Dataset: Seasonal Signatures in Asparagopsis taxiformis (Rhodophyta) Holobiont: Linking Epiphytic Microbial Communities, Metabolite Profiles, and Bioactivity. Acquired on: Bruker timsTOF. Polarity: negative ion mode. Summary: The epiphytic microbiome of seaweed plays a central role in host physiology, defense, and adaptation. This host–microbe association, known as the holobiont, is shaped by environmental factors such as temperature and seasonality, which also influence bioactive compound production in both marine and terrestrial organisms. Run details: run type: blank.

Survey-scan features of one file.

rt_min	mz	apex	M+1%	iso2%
12.14	434.8566	3.0e3	-	-
12.14	640.7813	2.8e3	-	-
12.14	540.8216	1.9e3	-	-
12.14	428.8543	1.9e3	-	-
12.14	373.8858	1.8e3	-	-
12.16	367.8833	9.1e3	21	-
12.16	824.7252	5.4e3	-	-
12.16	350.8705	4.6e3	-	-
12.16	141.0170	4.0e3	-	-
12.16	162.9603	3.9e3	-	-
12.16	632.7945	3.5e3	-	-
12.16	376.9074	3.3e3	-	-
12.16	685.7766	2.6e3	-	-
12.16	350.8394	2.0e3	-	-
12.16	620.7859	2.0e3	-	-
12.16	771.7436	1.7e3	-	-
12.18	188.9396	3.2e4	-	-
12.18	440.8610	1.5e4	-	-
12.18	612.7975	9.6e3	-	-
12.18	546.8256	5.0e3	-	-
12.18	176.8954	4.3e3	-	-
12.18	456.8351	3.8e3	-	-
12.18	665.7804	3.2e3	-	-
12.18	559.8158	2.8e3	-	-
12.18	355.8736	2.3e3	-	-
12.18	562.8002	2.0e3	-	-
12.18	758.7535	1.6e3	-	-
12.19	400.8686	3.8e4	8	-
12.19	294.9043	2.3e4	-	-
12.19	347.8871	9.9e3	-	-
12.19	140.9783	4.1e3	-	-
12.19	718.7620	3.9e3	-	-
12.19	579.8121	3.9e3	-	-
12.19	408.8558	3.5e3	-	-
12.19	375.8558	2.5e3	-	-
12.19	930.6902	2.4e3	-	-
12.19	641.7786	2.1e3	-	-
12.19	456.8046	1.9e3	-	-
12.21	384.8768	3.4e3	-	-
12.21	310.9356	2.4e3	-	-
12.21	587.7994	1.8e3	-	-
12.21	738.7588	1.8e3	-	-
12.21	474.8486	1.6e3	-	-
12.21	428.8401	1.6e3	-	-
12.23	100.9858	1.5e4	-	-
12.23	310.8781	3.4e3	-	-
12.23	417.8629	2.9e3	-	-
12.23	270.9428	2.1e3	-	-
12.23	482.8714	1.9e3	-	-
12.25	144.9757	1.6e4	-	-
12.25	272.8838	4.5e3	-	-
12.25	375.8700	3.0e3	-	-
12.25	284.8678	2.4e3	-	-
12.25	555.8089	2.1e3	-	-
12.25	608.7919	1.7e3	-	-
12.25	395.8509	1.6e3	-	-
12.26	206.9502	1.4e4	-	-
12.26	416.8994	2.6e3	-	-
12.26	166.9576	2.2e3	-	-
12.26	204.9709	1.7e3	-	-
12.28	390.8318	1.8e3	-	-
12.28	385.8713	1.6e3	-	-
12.30	564.7913	2.4e3	-	-
12.30	670.7557	2.1e3	-	-
12.32	482.8302	1.7e3	-	-
12.32	429.8481	1.7e3	-	-
12.33	449.8445	2.3e3	-	-
12.35	458.8275	2.9e3	-	-
12.35	376.8660	2.1e3	-	-
12.35	402.8684	1.9e3	-	-
12.35	142.9964	1.8e3	-	-
12.37	396.8622	2.6e3	-	-
12.37	476.8371	2.5e3	-	-
12.40	370.8730	4.8e3	-	-
12.40	436.8443	4.0e3	-	-
12.40	304.9015	2.4e3	-	-
12.47	330.8805	3.2e3	-	-
12.47	472.8201	1.8e3	-	-
12.54	198.9367	2.3e3	-	-
12.59	264.9087	5.4e3	-	-
12.59	406.8490	2.1e3	-	-
12.59	340.8775	1.7e3	-	-
12.61	224.9161	4.5e3	-	-
12.62	158.9441	2.8e3	-	-
12.62	384.8231	1.6e3	-	-
12.71	440.8178	1.6e3	-	-
12.73	300.8851	2.5e3	-	-
12.78	504.7808	1.6e3	-	-
12.80	442.8076	1.7e3	-	-
12.81	362.8404	2.0e3	-	-
12.81	460.8140	1.7e3	-	-
12.83	133.0142	1.8e3	-	-
12.83	216.9288	1.6e3	-	-
12.85	260.8927	3.8e3	-	-
12.85	300.8671	1.9e3	-	-
12.86	340.8590	2.2e3	-	-
12.90	174.9470	3.0e3	-	-
12.90	194.9465	2.0e3	-	-
12.92	198.9182	2.3e3	-	-
12.92	420.8253	2.3e3	-	-
12.95	318.8772	2.4e3	-	-
12.97	176.9361	7.9e3	-	-
12.97	220.9001	3.0e3	-	-
13.02	256.9025	3.1e3	-	-
13.02	196.8955	3.0e3	-	-
13.02	482.7970	1.7e3	-	-
13.04	278.8846	1.9e3	-	-
13.05	158.9255	1.8e3	-	-
13.05	398.8434	1.7e3	-	-
13.09	172.9581	1.7e3	-	-
13.57	100.9858	6.2e3	-	-
13.57	204.9709	1.6e3	-	-
13.58	144.9756	6.0e3	-	-
13.62	436.8444	2.3e3	-	-
13.62	304.9015	1.7e3	-	-
13.62	347.8868	1.6e3	-	-
13.68	299.0448	3.0e3	-	-
13.68	506.8325	2.8e3	-	-
13.70	144.9648	4.0e3	-	-
13.70	512.9814	1.9e3	-	-
13.70	321.0808	1.6e3	-	-
13.72	239.0781	3.1e4	16	8
13.72	261.0602	7.1e3	-	-
13.72	221.0676	5.8e3	-	-
13.72	301.0524	4.5e3	-	-
13.72	407.0166	2.0e3	-	-
13.72	341.0454	1.6e3	-	-
13.74	182.9891	3.3e3	-	-
13.76	293.1763	5.8e4	21	-
13.76	236.1057	1.7e4	-	-
13.76	221.1548	1.0e4	-	-
13.76	220.1470	6.0e3	-	-
13.76	315.1584	6.0e3	-	-
13.76	355.1507	2.3e3	-	-
13.76	461.1157	2.1e3	-	-
13.78	244.9063	3.3e3	-	-
13.80	416.8422	3.1e3	-	-
13.80	612.7973	1.7e3	-	-
13.80	347.8869	1.6e3	-	-
13.82	334.8969	1.4e4	-	-
13.82	294.9043	1.2e4	-	-
13.82	440.8606	3.9e3	-	-
13.82	162.9602	3.8e3	-	-
13.82	270.9428	2.0e3	-	-
13.82	310.9357	1.7e3	-	-
13.84	400.8684	1.0e4	-	-
13.84	206.9502	1.0e4	-	-
13.84	122.9677	9.4e3	-	-
13.84	312.9146	6.0e3	-	-
13.84	140.9784	3.6e3	-	-
13.84	166.9576	2.2e3	-	-
13.85	188.9396	2.6e4	-	-
13.85	228.9321	1.5e4	-	-
13.85	204.9135	4.5e3	-	-
13.85	244.8750	4.2e3	-	-
13.85	376.9072	1.9e3	-	-
13.85	350.8397	1.7e3	-	-
13.87	350.8709	3.8e3	-	-
13.87	456.8349	1.9e3	-	-
13.89	310.8780	3.4e3	-	-
13.89	352.8631	3.1e3	-	-
13.89	284.8677	2.2e3	-	-
13.91	277.1842	8.6e3	-	-
13.91	209.1548	2.6e3	-	-
13.94	235.1215	1.4e4	-	-
13.94	221.1548	8.1e3	-	-
13.94	292.1921	5.7e3	-	-
13.96	265.1482	3.3e3	-	-
13.98	291.2002	6.2e3	-	-
13.98	206.1549	3.5e3	-	-
14.02	311.1689	4.8e3	-	-
14.02	171.1391	2.5e3	-	-
14.02	286.8911	2.5e3	-	-
14.03	156.9213	1.8e3	-	-
14.03	392.8549	1.6e3	-	-
14.05	305.2160	4.3e3	-	-
14.07	325.1848	4.2e3	-	-
14.15	339.2002	3.0e3	-	-
14.15	119.9471	1.6e3	-	-
14.22	473.2827	4.5e3	-	-
14.29	419.1514	2.1e3	-	-
14.29	642.5724	1.8e3	-	-
14.31	429.2473	3.7e3	-	-
14.33	199.1707	4.3e3	-	-
14.33	343.2679	1.7e3	-	-
14.34	390.3122	2.9e3	-	-
14.36	100.9337	2.6e3	-	-
14.36	443.1414	2.0e3	-	-
14.38	467.2313	2.7e3	-	-
14.39	305.1978	1.9e4	24	10
14.39	299.2598	2.5e3	-	-
14.39	366.1657	2.5e3	-	-
14.41	473.3852	1.0e4	-	-
14.41	375.2936	2.3e3	-	-
14.41	156.9550	1.8e3	-	-
14.41	327.1797	1.7e3	-	-
14.43	443.2422	1.1e4	-	-
14.43	225.1862	2.9e3	-	-
14.45	533.4061	4.5e3	40	-
14.45	453.2705	3.2e3	-	-
14.45	519.3908	2.8e3	-	-
14.45	679.5479	2.2e3	-	-
14.45	617.4828	2.1e3	-	-
14.45	449.2945	1.8e3	-	-
14.46	407.2655	2.8e4	31	13
14.46	329.2884	1.7e4	27	-
14.46	365.1642	8.2e3	-	-
14.46	533.3518	3.2e3	-	-
14.48	509.3618	7.9e3	-	-
14.48	467.2868	5.4e3	-	-
14.48	813.5727	3.8e3	55	-
14.48	718.3146	3.1e3	-	-
14.50	389.3094	1.0e4	-	-
14.50	213.1862	2.4e3	-	-
14.50	465.2240	1.9e3	-	-
14.51	445.2396	5.6e3	29	-
14.51	474.3873	4.7e3	30	-
14.51	701.5940	2.2e3	-	-
14.51	469.2389	2.1e3	-	-
14.53	444.2444	4.1e3	-	-
14.53	511.3595	3.5e3	-	-
14.53	678.5507	2.5e3	-	-
14.53	299.0447	1.7e3	-	-
14.55	677.5495	3.4e3	-	-
14.55	172.9580	3.2e3	-	-
14.55	510.3642	3.1e3	-	-
14.55	138.9407	1.9e3	-	-
14.55	468.2892	1.9e3	-	-
14.55	312.2912	1.6e3	-	-
14.57	641.5731	2.3e3	-	-
14.57	140.9377	1.8e3	-	-
14.58	753.5519	2.6e3	58	-
14.60	221.0672	1.9e3	-	-
14.62	789.5286	2.3e3	-	-
14.62	116.9725	2.1e3	-	-
14.62	240.0791	1.8e3	-	-
14.65	205.1599	4.0e4	17	-
14.65	239.2019	3.6e3	-	-
14.76	227.2019	2.6e4	15	-
